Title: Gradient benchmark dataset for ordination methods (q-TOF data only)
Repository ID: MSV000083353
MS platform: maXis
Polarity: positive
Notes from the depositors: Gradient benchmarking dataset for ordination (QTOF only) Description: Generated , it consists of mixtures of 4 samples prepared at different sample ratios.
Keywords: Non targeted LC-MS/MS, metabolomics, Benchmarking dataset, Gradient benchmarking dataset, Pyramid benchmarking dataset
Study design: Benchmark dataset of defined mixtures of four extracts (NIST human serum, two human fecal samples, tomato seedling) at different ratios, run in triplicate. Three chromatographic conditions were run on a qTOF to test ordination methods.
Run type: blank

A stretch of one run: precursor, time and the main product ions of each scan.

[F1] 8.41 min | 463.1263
Product m/z, Height
301.061, 11
300.062, 24
299.062, 90
285.011, 14
281.051, 23
227.040, 11
226.044, 20
225.043, 100
223.063, 49
207.032, 14

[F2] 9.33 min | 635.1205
Product m/z, Height
635.128, 100
175.000, 5

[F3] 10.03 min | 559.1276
Product m/z, Height
559.129, 100
357.067, 3
302.057, 2
301.064, 4
299.058, 2
288.002, 3
287.009, 2
225.045, 5
224.060, 2
223.059, 2

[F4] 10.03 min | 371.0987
Product m/z, Height
300.061, 12
299.063, 44
287.007, 16
286.012, 16
285.011, 100
281.054, 10
268.979, 32
267.995, 11
266.997, 38
167.057, 13

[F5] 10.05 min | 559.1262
Product m/z, Height
559.131, 100
357.072, 3
356.070, 2
301.059, 3
287.009, 2
286.015, 1
227.044, 3
225.058, 3
224.064, 2
223.066, 2

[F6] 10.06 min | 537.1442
Product m/z, Height
356.071, 27
355.070, 97
300.062, 16
299.062, 78
286.010, 24
285.010, 100
281.051, 17
266.998, 28
225.043, 71
223.064, 69

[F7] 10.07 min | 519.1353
Product m/z, Height
415.042, 8
344.978, 22
300.063, 26
299.062, 100
283.029, 18
281.050, 32
239.091, 8
225.043, 21
167.056, 34
149.045, 26

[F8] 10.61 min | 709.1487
Product m/z, Height
709.153, 100
598.503, 8
597.483, 6
535.532, 7
534.510, 11
432.083, 8
357.066, 8
300.057, 6
299.061, 6
134.980, 6

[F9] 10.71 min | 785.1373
Product m/z, Height
785.145, 63
359.035, 4
301.051, 4
185.076, 10
184.073, 100

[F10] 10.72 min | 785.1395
Product m/z, Height
785.148, 94
598.478, 4
442.705, 4
360.010, 4
359.037, 4
251.095, 4
185.080, 5
184.073, 100
146.980, 4

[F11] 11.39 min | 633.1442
Product m/z, Height
633.151, 100
358.063, 5
357.072, 8
329.247, 4
309.116, 4
299.059, 6
226.049, 5
224.063, 5
223.068, 8
195.104, 4

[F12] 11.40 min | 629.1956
Product m/z, Height
359.026, 45
357.068, 34
356.072, 47
355.073, 100
299.062, 56
285.009, 56
266.997, 30
225.044, 46
224.064, 25
223.060, 63

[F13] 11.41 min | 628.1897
Product m/z, Height
359.028, 27
357.068, 18
356.071, 30
355.071, 100
299.062, 56
286.011, 17
285.009, 54
225.043, 36
224.063, 16
223.063, 71

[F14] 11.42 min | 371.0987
Product m/z, Height
300.056, 18
299.064, 58
287.010, 17
286.011, 24
285.013, 100
281.052, 23
268.978, 30
268.002, 15
266.999, 37
149.046, 12

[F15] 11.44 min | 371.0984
Product m/z, Height
300.064, 14
299.063, 50
287.009, 14
286.012, 27
285.010, 100
283.034, 20
281.052, 13
268.981, 36
267.000, 35
167.053, 11

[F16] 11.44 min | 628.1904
Product m/z, Height
371.102, 14
359.029, 30
357.069, 16
356.071, 33
355.070, 100
300.061, 14
299.062, 52
285.010, 56
225.044, 33
223.064, 59

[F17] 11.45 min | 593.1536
Product m/z, Height
418.996, 26
356.067, 39
355.070, 64
299.059, 55
286.010, 41
285.011, 100
267.000, 29
239.095, 61
167.055, 29
149.046, 22

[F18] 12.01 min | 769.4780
Product m/z, Height
769.488, 100
519.296, 19
492.259, 9
491.259, 42
491.226, 15
342.285, 8
335.264, 9
307.227, 8
184.072, 17
184.045, 7

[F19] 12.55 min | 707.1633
Product m/z, Height
707.167, 100
551.332, 5
495.266, 6
361.027, 5
360.034, 6
357.072, 5
355.071, 6
301.058, 6
299.063, 5
134.979, 5

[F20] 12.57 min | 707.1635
Product m/z, Height
707.168, 100
361.026, 3
357.069, 7
356.071, 5
355.070, 5
301.060, 2
299.065, 2
285.009, 3
225.058, 2
223.065, 4

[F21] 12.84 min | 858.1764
Product m/z, Height
858.184, 100
575.491, 9
359.068, 9
357.067, 7
283.020, 89
237.105, 6
223.069, 7
123.042, 6

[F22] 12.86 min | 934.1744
Product m/z, Height
934.180, 100
403.146, 5
286.989, 7
219.168, 5

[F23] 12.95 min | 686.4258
Product m/z, Height
686.433, 100
577.511, 21
575.499, 32
572.481, 21
571.479, 17
261.222, 16
191.898, 16
183.101, 12
135.117, 12
133.101, 12

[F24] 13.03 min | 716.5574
Product m/z, Height
536.504, 14
519.494, 8
518.486, 14
506.497, 14
282.281, 12
272.256, 11
265.270, 20
264.269, 100
252.269, 42
195.000, 9

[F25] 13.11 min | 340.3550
Product m/z, Height
340.359, 100
149.131, 7
135.119, 8
121.101, 8
114.093, 7
111.119, 9
111.081, 11
97.097, 8
95.082, 7
93.068, 7

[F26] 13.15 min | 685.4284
Product m/z, Height
685.435, 100
576.518, 5
575.506, 9
572.460, 4
571.470, 11
253.149, 4
169.027, 6
119.083, 5
109.098, 8
107.084, 5

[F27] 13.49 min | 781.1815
Product m/z, Height
781.189, 37
361.026, 4
357.065, 7
356.063, 5
355.072, 6
300.066, 4
299.068, 5
185.076, 4
184.072, 100

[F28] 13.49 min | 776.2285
Product m/z, Height
429.090, 25
372.102, 21
371.101, 31
359.026, 45
357.069, 25
356.068, 39
355.069, 100
299.062, 61
285.009, 38
223.063, 46

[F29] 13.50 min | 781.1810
Product m/z, Height
781.187, 100
361.028, 9
359.027, 7
357.069, 18
356.071, 12
355.070, 14
301.060, 7
299.063, 11
223.064, 8
184.073, 43

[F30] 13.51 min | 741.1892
Product m/z, Height
415.036, 24
359.029, 47
355.070, 19
344.977, 17
300.062, 23
299.061, 100
281.050, 28
239.096, 28
225.044, 21
167.055, 27

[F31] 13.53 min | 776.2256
Product m/z, Height
429.089, 18
371.102, 21
359.029, 42
357.067, 16
356.071, 32
355.070, 100
299.062, 47
285.010, 29
225.044, 14
223.064, 34

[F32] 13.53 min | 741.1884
Product m/z, Height
415.037, 20
359.028, 58
344.977, 21
300.063, 28
299.062, 100
281.051, 28
239.094, 30
225.043, 24
167.055, 37
149.045, 23

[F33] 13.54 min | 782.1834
Product m/z, Height
782.188, 100
361.029, 6
360.030, 4
358.069, 6
357.069, 15
356.069, 9
355.071, 5
300.064, 4
299.061, 5
184.073, 29

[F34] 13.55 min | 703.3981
Product m/z, Height
701.423, 9
685.396, 7
673.387, 9
672.389, 38
671.386, 100
646.364, 9
645.371, 24
497.274, 15
483.233, 11
228.144, 8

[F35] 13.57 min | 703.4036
Product m/z, Height
703.410, 56
689.389, 10
685.399, 12
672.383, 41
671.381, 100
646.374, 10
645.365, 26
497.278, 17
483.228, 8
228.147, 16

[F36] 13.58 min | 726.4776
Product m/z, Height
686.438, 45
685.435, 100
681.428, 27
626.365, 19
625.367, 43
570.306, 20
569.300, 46
552.334, 16
513.236, 36
496.272, 17

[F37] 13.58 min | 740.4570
Product m/z, Height
682.432, 29
681.429, 43
625.367, 53
570.314, 37
569.303, 67
513.239, 32
415.043, 35
359.028, 47
299.063, 100
239.094, 52

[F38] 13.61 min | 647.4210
Product m/z, Height
647.420, 100
645.408, 5
591.358, 10
535.293, 19
480.243, 6
479.235, 15
424.172, 5
423.167, 4
151.072, 5
147.117, 4

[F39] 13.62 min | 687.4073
Product m/z, Height
687.414, 100
685.435, 71
685.311, 3
669.388, 3
576.502, 2
575.502, 6
242.156, 3
209.081, 3
190.900, 3

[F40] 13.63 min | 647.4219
Product m/z, Height
647.422, 100
592.366, 4
591.360, 9
536.305, 6
535.300, 12
480.236, 3
479.236, 14
424.171, 3
423.173, 13
367.114, 2

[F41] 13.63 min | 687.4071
Product m/z, Height
687.415, 100
685.432, 31
669.405, 1
576.501, 4
575.506, 2
279.162, 1
237.112, 1
190.903, 3
169.026, 1
146.103, 1

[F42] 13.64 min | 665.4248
Product m/z, Height
663.477, 14
607.388, 23
591.361, 17
551.329, 53
535.297, 20
496.269, 31
495.264, 100
440.209, 18
439.201, 49
383.140, 14

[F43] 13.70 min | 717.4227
Product m/z, Height
717.427, 21
704.408, 16
703.395, 49
702.396, 87
671.408, 17
670.405, 53
669.405, 100
497.274, 29
481.247, 20
441.210, 15

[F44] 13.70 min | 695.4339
Product m/z, Height
648.422, 24
647.427, 50
592.356, 29
591.358, 89
565.308, 9
536.298, 25
535.299, 100
479.236, 33
423.174, 21
190.898, 11

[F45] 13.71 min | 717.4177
Product m/z, Height
717.421, 13
703.400, 44
702.400, 100
687.419, 12
671.416, 15
670.408, 61
669.404, 99
497.279, 26
402.288, 23
228.152, 11

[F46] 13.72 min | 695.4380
Product m/z, Height
648.428, 22
647.426, 44
592.360, 31
591.360, 76
536.297, 38
535.296, 100
509.245, 16
479.233, 41
453.181, 12
423.176, 14

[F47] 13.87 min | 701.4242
Product m/z, Height
701.431, 100
681.410, 3
672.391, 7
671.373, 12
645.372, 5
585.488, 3
381.197, 3
321.239, 3
237.105, 5
119.080, 4

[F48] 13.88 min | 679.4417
Product m/z, Height
662.438, 20
661.440, 32
606.374, 19
605.375, 85
551.320, 32
550.303, 17
549.312, 100
495.268, 23
494.256, 16
493.248, 66

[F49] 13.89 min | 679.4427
Product m/z, Height
662.441, 19
661.439, 30
606.379, 30
605.375, 77
550.315, 35
549.312, 100
495.264, 23
494.254, 15
493.248, 49
437.182, 14

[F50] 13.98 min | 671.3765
Product m/z, Height
671.383, 100
357.074, 5
355.070, 17
337.143, 5
323.135, 6
286.814, 5
285.010, 5
239.096, 6
223.061, 7
207.033, 5

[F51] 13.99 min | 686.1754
Product m/z, Height
575.501, 49
357.067, 33
355.069, 100
317.245, 20
300.064, 30
299.064, 87
285.008, 30
225.044, 51
223.064, 58
181.082, 22

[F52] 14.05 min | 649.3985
Product m/z, Height
647.428, 16
594.349, 14
593.336, 11
538.278, 40
537.277, 88
482.217, 23
481.216, 100
425.150, 57
387.171, 17
369.090, 23

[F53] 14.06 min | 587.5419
Product m/z, Height
587.545, 100
559.016, 5
558.013, 24
475.996, 7
421.173, 4
251.128, 4
224.983, 5
211.877, 4
123.116, 5

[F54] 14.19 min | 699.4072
Product m/z, Height
699.415, 100
592.364, 8
237.116, 5
209.072, 5
197.079, 5
194.110, 4
193.081, 5
191.074, 4
137.052, 5
119.083, 7

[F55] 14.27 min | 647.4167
Product m/z, Height
647.416, 82
592.366, 30
591.357, 100
537.272, 22
536.305, 32
535.299, 90
481.218, 15
480.243, 14
479.236, 54
423.170, 22

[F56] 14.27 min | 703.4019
Product m/z, Height
703.408, 24
701.431, 47
701.312, 7
700.412, 10
685.392, 18
672.387, 38
671.385, 100
646.357, 8
645.363, 10
483.234, 16

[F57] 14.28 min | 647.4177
Product m/z, Height
647.423, 76
592.360, 37
591.360, 100
536.300, 30
535.298, 97
481.250, 5
480.241, 16
479.237, 55
423.168, 17
403.200, 5

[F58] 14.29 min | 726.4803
Product m/z, Height
686.435, 26
685.436, 70
683.422, 15
648.429, 51
647.421, 100
592.366, 13
591.361, 39
552.336, 11
535.295, 22
495.265, 14

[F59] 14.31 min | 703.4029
Product m/z, Height
701.425, 15
686.400, 6
685.399, 12
673.389, 10
672.391, 40
671.382, 100
645.368, 17
631.318, 4
483.230, 19
277.065, 4

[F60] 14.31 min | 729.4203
Product m/z, Height
729.423, 100
686.433, 11
685.441, 21
684.434, 5
683.416, 7
649.429, 5
648.425, 18
647.425, 24
591.355, 9
535.296, 7

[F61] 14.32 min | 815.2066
Product m/z, Height
359.031, 38
356.072, 37
355.069, 100
299.062, 96
285.010, 51
281.053, 24
239.096, 63
225.041, 42
167.054, 31
149.045, 33

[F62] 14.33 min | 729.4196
Product m/z, Height
729.425, 100
688.449, 4
686.439, 18
685.435, 28
683.417, 8
648.422, 20
647.422, 20
592.359, 6
591.368, 8
161.103, 5

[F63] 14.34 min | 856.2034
Product m/z, Height
856.210, 41
361.026, 36
359.029, 37
358.069, 49
357.068, 100
356.072, 87
355.071, 82
301.064, 39
299.063, 50
223.066, 50

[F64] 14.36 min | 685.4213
Product m/z, Height
575.514, 94
571.488, 67
383.192, 45
237.107, 55
227.126, 46
209.082, 58
195.100, 48
181.080, 100
112.998, 66
91.054, 69

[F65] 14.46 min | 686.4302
Product m/z, Height
686.434, 100
438.195, 3
222.113, 5
195.096, 5
141.098, 4
120.089, 4
119.087, 7
91.053, 4

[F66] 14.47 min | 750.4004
Product m/z, Height
712.378, 16
711.376, 56
711.234, 5
710.391, 45
709.384, 100
695.345, 6
653.320, 7
391.150, 5
187.065, 5

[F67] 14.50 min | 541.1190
Product m/z, Height
541.121, 100
312.289, 4
311.295, 9
301.058, 7
300.058, 5
284.292, 10
284.264, 5
283.283, 7
283.261, 4
256.265, 6

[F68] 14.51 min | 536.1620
Product m/z, Height
344.976, 20
300.063, 27
299.061, 100
282.276, 22
282.050, 13
281.051, 25
239.095, 12
225.046, 13
167.056, 22
149.045, 15

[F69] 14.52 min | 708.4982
Product m/z, Height
664.470, 10
663.443, 30
608.383, 22
607.388, 68
552.329, 29
551.327, 81
549.307, 9
496.265, 34
495.269, 100
439.203, 31

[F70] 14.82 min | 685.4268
Product m/z, Height
253.117, 68
227.067, 71
195.111, 84
193.086, 81
187.027, 70
123.040, 100

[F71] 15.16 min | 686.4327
Product m/z, Height
686.437, 100
599.531, 5
323.143, 5
255.117, 7
251.130, 5
221.116, 5
211.094, 4
185.056, 4
179.078, 6
123.042, 7

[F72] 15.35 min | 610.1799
Product m/z, Height
418.997, 31
356.073, 24
355.070, 100
299.062, 72
286.009, 26
285.008, 75
239.096, 68
221.083, 24
167.054, 36
149.044, 25

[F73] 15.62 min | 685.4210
Product m/z, Height
546.973, 69
265.136, 100
223.090, 86

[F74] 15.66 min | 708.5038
Product m/z, Height
664.458, 16
663.453, 40
608.396, 28
607.392, 65
553.331, 9
552.330, 30
551.329, 100
496.269, 32
495.265, 92
439.203, 22

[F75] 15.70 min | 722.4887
Product m/z, Height
685.440, 100
664.466, 5
663.452, 10
608.394, 5
607.393, 16
552.333, 18
551.327, 29
496.270, 13
495.267, 34
439.209, 10

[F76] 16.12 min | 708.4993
Product m/z, Height
664.455, 24
663.449, 47
609.393, 9
608.392, 22
607.388, 79
552.330, 39
551.326, 96
496.266, 31
495.265, 100
439.201, 13

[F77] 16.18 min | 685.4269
Product m/z, Height
685.433, 100
601.134, 1
321.166, 1
211.094, 1
209.081, 1
206.088, 1
181.083, 1
123.036, 1

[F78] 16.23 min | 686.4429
Product m/z, Height
686.440, 100
316.131, 2
263.115, 2
195.106, 2
191.063, 2
139.071, 2

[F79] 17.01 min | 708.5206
Product m/z, Height
664.451, 16
663.455, 31
608.389, 26
607.388, 59
552.323, 40
551.325, 78
496.267, 28
495.264, 100
440.207, 8
439.200, 14
